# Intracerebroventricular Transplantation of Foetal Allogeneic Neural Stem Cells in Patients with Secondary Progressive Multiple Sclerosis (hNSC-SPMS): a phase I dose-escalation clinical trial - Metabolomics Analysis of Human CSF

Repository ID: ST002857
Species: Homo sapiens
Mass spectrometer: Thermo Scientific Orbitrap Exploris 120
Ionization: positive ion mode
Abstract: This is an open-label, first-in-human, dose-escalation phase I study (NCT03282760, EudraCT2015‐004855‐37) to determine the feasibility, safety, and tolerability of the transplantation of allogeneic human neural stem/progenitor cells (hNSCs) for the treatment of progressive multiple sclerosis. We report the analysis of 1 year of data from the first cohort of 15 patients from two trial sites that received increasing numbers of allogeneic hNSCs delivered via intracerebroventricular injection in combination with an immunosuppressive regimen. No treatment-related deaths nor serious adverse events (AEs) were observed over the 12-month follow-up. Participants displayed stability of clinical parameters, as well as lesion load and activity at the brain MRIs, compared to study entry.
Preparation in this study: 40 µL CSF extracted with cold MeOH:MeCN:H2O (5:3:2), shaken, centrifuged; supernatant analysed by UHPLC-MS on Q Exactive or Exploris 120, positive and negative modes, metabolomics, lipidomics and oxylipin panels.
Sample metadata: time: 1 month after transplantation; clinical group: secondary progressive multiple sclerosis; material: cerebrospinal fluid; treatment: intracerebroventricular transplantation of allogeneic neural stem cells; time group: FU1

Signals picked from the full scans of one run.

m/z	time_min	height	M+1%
430.089	3.73	1.7e5	-
299.079	3.73	1.1e5	-
792.247	3.73	8.4e4	-
242.097	3.73	4.9e4	-
67.042	3.73	1.1e5	-
853.171	3.73	9.0e4	-
808.169	3.74	1.4e5	-
704.193	3.74	5.8e5	66
557.403	3.74	4.8e5	38
669.157	3.74	3.9e5	57
780.193	3.75	3.3e5	-
261.131	3.75	1.2e5	-
707.192	3.75	1.0e5	-
732.223	3.75	9.3e4	-
170.096	3.75	8.4e4	-
745.153	3.75	7.7e4	-
953.207	3.75	7.4e4	-
83.060	3.75	4.2e5	-
87.092	3.75	4.0e5	-
174.128	3.75	1.6e5	-
217.105	3.75	1.2e5	-
88.076	3.75	9.8e4	-
99.512	3.75	7.2e4	-
952.208	3.75	6.5e4	-
513.376	3.76	7.0e5	29
305.157	3.76	7.0e4	-
536.165	3.76	4.7e5	44
270.978	3.76	1.3e5	-
320.864	3.76	1.2e5	-
162.907	3.76	9.5e4	-
326.877	3.76	9.1e4	-
243.942	3.76	8.0e4	-
388.851	3.76	7.2e4	-
786.841	3.76	6.9e4	-
530.839	3.76	6.8e4	-
524.826	3.76	6.6e4	-
267.978	3.76	5.6e4	-
474.940	3.76	5.2e4	-
592.814	3.76	4.9e4	-
631.194	3.77	1.1e5	-
127.087	3.77	1.1e5	-
383.204	3.77	1.0e5	-
952.303	3.77	1.0e5	87
229.141	3.77	9.2e4	-
660.801	3.77	6.9e4	-
469.350	3.77	6.3e5	25
707.170	3.77	5.9e5	60
541.121	3.77	4.1e5	41
676.865	3.77	3.8e5	-
880.827	3.77	2.7e5	-
624.848	3.77	2.5e5	-
105.043	3.77	1.7e5	-
907.328	3.77	9.8e4	-
615.140	3.77	9.2e4	42
656.226	3.77	9.2e4	-
367.246	3.77	8.8e4	-
941.322	3.77	8.6e4	-
762.820	3.77	7.8e4	-
293.209	3.77	7.2e4	-
854.827	3.77	7.2e4	-
855.208	3.77	7.1e4	-
395.277	3.77	7.1e4	-
922.811	3.77	7.0e4	-
319.224	3.77	6.9e4	-
818.278	3.77	6.6e4	-
365.194	3.77	5.4e4	-
307.188	3.77	5.4e4	-
412.094	3.77	4.5e4	-
216.923	3.78	8.4e5	-
472.902	3.78	7.9e5	10
420.885	3.78	5.8e5	-
488.873	3.78	5.2e5	-
744.853	3.78	5.0e5	14
556.860	3.78	4.3e5	-
352.898	3.78	4.2e5	-
692.834	3.78	3.5e5	-
872.832	3.78	3.4e5	-
940.820	3.78	3.1e5	-
760.823	3.78	2.8e5	-
948.814	3.78	2.8e5	-
736.858	3.78	2.7e5	-
218.920	3.78	2.6e5	-
828.810	3.78	2.3e5	-
927.819	3.78	2.2e5	-
490.869	3.78	2.1e5	-
422.882	3.78	1.9e5	-
354.895	3.78	1.8e5	-
859.833	3.78	1.8e5	-
812.839	3.78	1.7e5	-
135.003	3.78	1.7e5	-
558.857	3.78	1.5e5	-
284.910	3.78	1.4e5	-
353.266	3.78	1.3e5	-
693.117	3.78	1.3e5	71
896.797	3.78	1.3e5	-
626.844	3.78	1.3e5	-
757.851	3.78	1.3e5	-
873.334	3.78	1.2e5	-
694.832	3.78	9.5e4	-
723.859	3.78	9.2e4	-
846.833	3.78	8.9e4	-
589.853	3.78	8.7e4	-
598.848	3.78	8.7e4	-
321.240	3.78	8.6e4	-
914.821	3.78	7.6e4	-
689.159	3.78	6.2e4	-
582.208	3.78	5.2e4	-
493.202	3.78	5.2e4	-
974.814	3.78	2.7e5	-
336.326	3.78	1.9e5	-
535.170	3.78	1.7e5	-
961.814	3.78	1.7e5	-
84.081	3.78	1.7e5	-
791.846	3.78	1.4e5	-
566.176	3.78	1.3e5	-
80.948	3.78	1.2e5	-
547.094	3.78	1.2e5	-
835.666	3.78	8.8e4	-
291.193	3.78	5.4e4	-
521.118	3.79	6.6e5	-
88.112	3.79	4.7e5	-
69.045	3.79	4.6e5	-
124.087	3.79	4.4e5	-
629.195	3.79	3.3e5	-
165.113	3.79	2.5e5	-
118.123	3.79	2.4e5	-
194.118	3.79	2.0e5	-
141.102	3.79	2.0e5	-
411.094	3.79	1.9e5	-
289.177	3.79	1.7e5	-
481.873	3.79	1.6e5	-
590.267	3.79	1.5e5	-
317.903	3.79	1.3e5	-
248.164	3.79	1.3e5	-
523.115	3.79	1.3e5	-
277.910	3.79	1.2e5	-
249.915	3.79	1.1e5	-
282.279	3.79	7.5e4	-
440.869	3.79	8.4e5	-
372.882	3.79	7.9e5	-
123.964	3.79	7.5e5	-
649.125	3.79	7.0e5	43
230.140	3.79	5.3e5	-
103.955	3.79	4.7e5	-
213.142	3.79	3.4e5	-
576.844	3.79	3.3e5	-
130.159	3.79	3.1e5	-
101.071	3.79	2.6e5	-
105.954	3.79	2.4e5	-
611.197	3.79	1.9e5	-
158.096	3.79	1.5e5	-
209.946	3.79	4.2e5	-
354.932	3.79	3.8e5	-
200.972	3.79	3.6e5	-
450.825	3.79	3.2e5	-
83.037	3.79	2.7e5	-
575.105	3.79	1.6e5	-
437.194	3.79	9.8e4	-
94.546	3.80	6.9e5	-
119.528	3.80	5.9e5	-
167.986	3.80	5.6e5	-
123.040	3.80	5.2e5	-
157.988	3.80	4.4e5	-
112.517	3.80	4.1e5	-
94.547	3.80	3.7e5	-
114.558	3.80	3.6e5	-
307.900	3.80	3.2e5	-
355.876	3.80	3.1e5	-
113.519	3.80	2.9e5	-
208.015	3.80	2.9e5	-
143.981	3.80	2.7e5	-
314.850	3.80	2.5e5	-
74.531	3.80	1.9e5	-
252.460	3.80	1.9e5	-
296.966	3.80	1.8e5	-
382.837	3.80	1.7e5	-
221.994	3.80	1.3e5	-
128.019	3.80	1.2e5	-
132.035	3.80	7.6e5	-
185.983	3.80	7.2e5	-
286.892	3.80	6.9e5	-
326.920	3.80	6.6e5	-
407.066	3.80	6.2e5	76
226.012	3.80	6.1e5	-
101.509	3.80	5.7e5	-
102.536	3.80	5.5e5	-
131.035	3.80	4.7e5	-
145.954	3.80	4.4e5	-
117.960	3.80	4.4e5	-
175.492	3.80	4.3e5	-
327.918	3.80	4.3e5	-
332.911	3.80	4.3e5	-
154.486	3.80	3.5e5	-
101.012	3.80	3.5e5	-
291.885	3.80	3.4e5	-
118.029	3.80	3.4e5	-
228.007	3.80	3.2e5	-
92.504	3.80	3.1e5	-
409.065	3.80	2.9e5	-
211.010	3.80	2.9e5	-
83.536	3.80	2.8e5	-
304.917	3.80	2.6e5	-
70.013	3.80	2.6e5	-
433.298	3.80	2.4e5	-
187.981	3.80	2.3e5	-
312.943	3.80	2.2e5	-
331.915	3.80	2.1e5	-
333.548	3.80	2.0e5	-
174.999	3.80	1.9e5	-
120.526	3.80	1.8e5	-
788.616	3.80	1.7e5	-
113.528	3.80	1.6e5	-
160.970	3.80	1.4e5	-
204.020	3.80	1.2e5	-
285.894	3.81	8.2e5	-
434.306	3.81	7.8e5	25
100.014	3.81	7.8e5	-
112.967	3.81	7.6e5	-
628.195	3.81	7.3e5	-
142.991	3.81	5.6e5	-
200.996	3.81	5.5e5	-
271.917	3.81	5.5e5	-
203.022	3.81	5.3e5	-
97.969	3.81	5.0e5	-
169.977	3.81	4.8e5	-
185.997	3.81	4.2e5	-
421.772	3.81	4.0e5	38
131.023	3.81	3.6e5	-
101.010	3.81	3.5e5	-
157.974	3.81	3.4e5	-
522.119	3.81	3.3e5	-
120.026	3.81	3.2e5	-
630.193	3.81	2.8e5	-
69.994	3.81	2.7e5	-
143.997	3.81	2.5e5	-
158.972	3.81	2.3e5	-
104.030	3.81	2.3e5	-
254.645	3.81	2.2e5	-
91.028	3.81	2.1e5	-
427.298	3.81	2.1e5	-
133.975	3.81	1.9e5	-
77.500	3.81	1.9e5	-
169.006	3.81	1.8e5	-
398.341	3.81	1.8e5	-
128.951	3.81	1.7e5	-
224.012	3.81	8.2e5	-
137.988	3.81	7.1e5	-
172.006	3.81	7.0e5	-
200.000	3.81	7.0e5	-
248.148	3.81	6.5e5	-
119.523	3.81	4.8e5	-
338.907	3.81	3.4e5	-
114.518	3.81	3.3e5	-
161.995	3.81	3.2e5	-
407.756	3.81	2.6e5	62
249.957	3.81	2.6e5	-
213.011	3.81	2.4e5	-
72.937	3.81	2.4e5	-
296.538	3.81	2.3e5	-
95.003	3.81	2.2e5	-
433.799	3.81	2.1e5	-
130.035	3.81	2.0e5	-
297.880	3.81	2.0e5	-
399.764	3.81	1.9e5	-
340.905	3.81	1.9e5	-
152.489	3.81	1.6e5	-
668.178	3.81	1.6e5	-
522.137	3.81	1.3e5	-
142.959	3.82	6.9e5	-
119.029	3.82	6.0e5	-
133.530	3.82	5.4e5	-
151.950	3.82	5.4e5	-
336.910	3.82	5.0e5	-
107.020	3.82	4.9e5	-
175.980	3.82	4.4e5	-
183.982	3.82	4.3e5	-
261.465	3.82	3.8e5	-
246.862	3.82	3.3e5	-
78.999	3.82	3.0e5	-
115.516	3.82	2.9e5	-
67.996	3.82	2.7e5	-
313.929	3.82	2.7e5	-
96.961	3.82	2.6e5	-
239.237	3.82	2.0e5	-
206.016	3.82	2.0e5	-
147.971	3.82	1.9e5	-
303.904	3.82	1.8e5	-
249.593	3.82	1.6e5	-
104.008	3.82	1.5e5	-
813.685	3.82	1.5e5	-
115.527	3.82	1.5e5	-
96.011	3.82	1.4e5	-
227.944	3.82	1.4e5	-
133.031	3.82	1.1e5	-
95.502	3.82	6.9e5	-
105.520	3.82	6.7e5	-
105.016	3.82	5.5e5	-
434.807	3.82	5.2e5	-
295.883	3.82	5.1e5	-
213.946	3.82	4.7e5	-
117.530	3.82	4.1e5	-
137.038	3.82	4.0e5	-
407.820	3.82	4.0e5	-
359.819	3.82	4.0e5	-
155.987	3.82	3.9e5	-
129.536	3.82	3.7e5	-
168.999	3.82	3.7e5	-
125.964	3.82	3.4e5	-
153.949	3.82	3.2e5	-
184.989	3.82	2.5e5	-
272.914	3.82	2.3e5	-
129.979	3.82	2.2e5	-
117.026	3.82	2.1e5	-
297.037	3.82	2.1e5	-
162.984	3.82	2.0e5	-
177.981	3.82	1.5e5	-
270.106	3.82	1.4e5	-
178.991	3.83	6.8e5	-
302.916	3.83	6.2e5	-
206.020	3.83	5.9e5	-
139.041	3.83	4.2e5	-
122.964	3.83	4.2e5	-
201.991	3.83	3.8e5	-
161.494	3.83	3.8e5	-
333.047	3.83	3.5e5	-
119.514	3.83	3.3e5	-
288.889	3.83	3.3e5	-
125.536	3.83	3.3e5	-
405.824	3.83	2.5e5	-
234.460	3.83	2.3e5	-
155.975	3.83	2.3e5	-
118.017	3.83	2.3e5	-
127.972	3.83	2.1e5	-
103.011	3.83	2.1e5	-
238.463	3.83	2.1e5	-
150.988	3.83	1.9e5	-
140.981	3.83	1.7e5	-
484.268	3.83	1.7e5	-
161.970	3.83	1.6e5	-
279.900	3.83	1.6e5	-
83.038	3.83	1.1e5	-
114.964	3.83	7.5e5	-
520.139	3.83	6.7e5	-
196.017	3.83	6.7e5	-
296.038	3.83	5.5e5	-
108.023	3.83	5.2e5	-
188.000	3.83	5.2e5	-
89.011	3.83	3.9e5	-
259.029	3.83	3.6e5	-
172.977	3.83	3.4e5	-
117.024	3.83	3.4e5	-
150.996	3.83	2.8e5	-
193.504	3.83	2.5e5	-
100.932	3.83	2.4e5	-
196.994	3.83	2.3e5	-
127.979	3.83	2.0e5	-
119.515	3.83	1.9e5	-
456.168	3.83	1.8e5	-
143.963	3.83	1.8e5	-
168.976	3.83	1.8e5	-
261.890	3.83	1.7e5	-
196.997	3.83	1.7e5	-
166.004	3.83	1.6e5	-
611.169	3.83	1.6e5	-
369.352	3.83	1.1e5	-
98.014	3.83	7.8e5	-
114.967	3.83	6.7e5	-
104.507	3.83	6.6e5	-
125.530	3.83	6.4e5	-
105.520	3.83	4.7e5	-
108.518	3.83	3.0e5	-
133.033	3.83	2.9e5	-
300.055	3.83	2.7e5	-
251.935	3.83	2.3e5	-
224.988	3.83	2.2e5	-
234.634	3.83	2.1e5	-
121.958	3.83	2.0e5	-
107.518	3.83	2.0e5	-
300.921	3.83	1.6e5	-
103.956	3.83	1.0e5	-
131.035	3.84	5.6e5	-
165.983	3.84	4.6e5	-
138.480	3.84	3.7e5	-
96.515	3.84	2.6e5	-
429.089	3.84	1.7e5	-
113.029	3.84	1.2e5	-
108.015	3.84	2.6e5	-
249.939	3.84	2.0e5	-
90.510	3.84	1.5e5	-
181.996	3.85	3.6e5	-
83.060	3.85	3.0e5	-
326.937	3.85	9.4e4	-
78.500	3.85	8.7e4	-
166.991	3.85	3.0e5	-
193.989	3.85	2.6e5	-
140.951	3.85	2.4e5	-
131.022	3.85	2.1e5	-
669.175	3.85	1.2e5	-
203.086	3.85	1.1e5	-
708.170	3.85	1.1e5	-
